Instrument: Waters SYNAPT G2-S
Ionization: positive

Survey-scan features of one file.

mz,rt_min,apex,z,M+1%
102.948,0.85,1.4e3,-,-
200.201,0.85,1.4e3,-,-
311.187,0.85,1.3e3,-,-
183.912,0.85,1.3e3,-,-
240.887,0.86,2.0e3,-,-
307.194,0.86,1.7e3,-,-
191.942,0.86,1.6e3,-,-
193.122,0.86,1.4e3,-,-
177.091,0.86,1.3e3,-,-
361.327,0.88,2.9e3,-,-
620.765,0.88,2.2e3,-,-
302.855,0.88,2.0e3,-,-
272.946,0.88,1.9e3,-,-
140.918,0.88,1.7e3,-,-
351.895,0.88,1.6e3,-,-
239.010,0.88,1.6e3,-,-
273.159,0.88,1.5e3,-,-
285.173,0.88,1.3e3,-,-
411.188,0.88,1.2e3,-,-
258.897,0.90,2.4e3,-,-
240.875,0.90,2.3e3,-,-
317.245,0.90,1.8e3,-,-
265.023,0.90,1.3e3,-,-
199.942,0.90,1.3e3,-,-
379.160,0.91,1.4e3,-,-
388.901,0.93,1.3e3,-,-
359.241,0.95,2.1e3,-,-
194.909,0.95,1.7e3,-,-
432.815,0.95,1.6e3,-,-
371.292,0.95,1.6e3,-,-
203.143,0.95,1.5e3,-,-
134.997,0.95,1.4e3,-,-
290.904,0.95,1.4e3,-,-
398.835,0.95,1.4e3,-,-
240.885,0.98,3.9e3,-,-
352.874,0.98,2.1e3,-,-
385.307,0.98,1.8e3,-,-
331.846,0.98,1.7e3,-,-
500.801,0.98,1.7e3,-,-
552.815,0.98,1.6e3,-,-
470.332,0.98,1.6e3,-,-
366.280,0.98,1.5e3,-,-
400.876,0.98,1.5e3,-,-
278.914,1.00,2.0e3,-,-
246.921,1.00,1.7e3,-,-
274.897,1.00,1.7e3,-,-
157.018,1.00,1.6e3,-,-
305.109,1.00,1.3e3,-,-
408.872,1.00,1.2e3,-,-
485.302,1.02,2.0e3,-,-
360.887,1.02,1.9e3,-,-
272.915,1.02,1.9e3,-,-
102.948,1.02,1.6e3,-,-
245.050,1.02,1.2e3,-,-
232.887,1.03,2.7e3,-,-
392.881,1.03,2.1e3,-,-
449.374,1.03,1.9e3,-,-
195.088,1.03,1.4e3,-,-
453.183,1.03,1.4e3,-,-
458.855,1.03,1.4e3,-,-
158.017,1.03,1.4e3,-,-
108.959,1.03,1.2e3,-,-
244.918,1.05,2.0e3,-,-
286.916,1.05,1.4e3,-,-
234.961,1.05,1.4e3,-,-
172.943,1.05,1.2e3,-,-
478.813,1.07,2.2e3,-,-
234.927,1.07,1.9e3,-,-
157.084,1.07,1.4e3,-,-
516.416,1.07,1.4e3,-,-
221.153,1.09,1.7e3,-,-
192.146,1.09,1.7e3,-,-
172.153,1.09,1.6e3,-,-
632.796,1.09,1.6e3,-,-
162.971,1.09,1.4e3,-,-
218.868,1.09,1.2e3,-,-
273.158,1.10,1.6e3,-,-
685.433,1.10,1.6e3,-,-
366.280,1.10,1.3e3,-,-
343.170,1.10,1.2e3,-,-
604.794,1.14,1.7e3,-,-
622.841,1.14,1.6e3,-,-
589.479,1.14,1.5e3,-,-
343.131,1.14,1.4e3,-,-
149.003,1.14,1.4e3,-,-
448.832,1.16,2.3e3,-,-
552.814,1.16,1.6e3,-,-
261.021,1.16,1.6e3,-,-
378.841,1.16,1.6e3,-,-
285.172,1.16,1.5e3,-,-
332.852,1.16,1.5e3,-,-
233.931,1.16,1.4e3,-,-
251.163,1.16,1.3e3,-,-
494.782,1.19,2.0e3,-,-
339.219,1.19,1.7e3,-,-
154.996,1.19,1.5e3,-,-
453.369,1.19,1.5e3,-,-
219.028,1.19,1.4e3,-,-
641.589,1.19,1.4e3,-,-
308.910,1.21,2.1e3,-,-
